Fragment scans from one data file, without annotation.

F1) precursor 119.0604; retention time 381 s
119.060:100 92.049:6 65.039:1
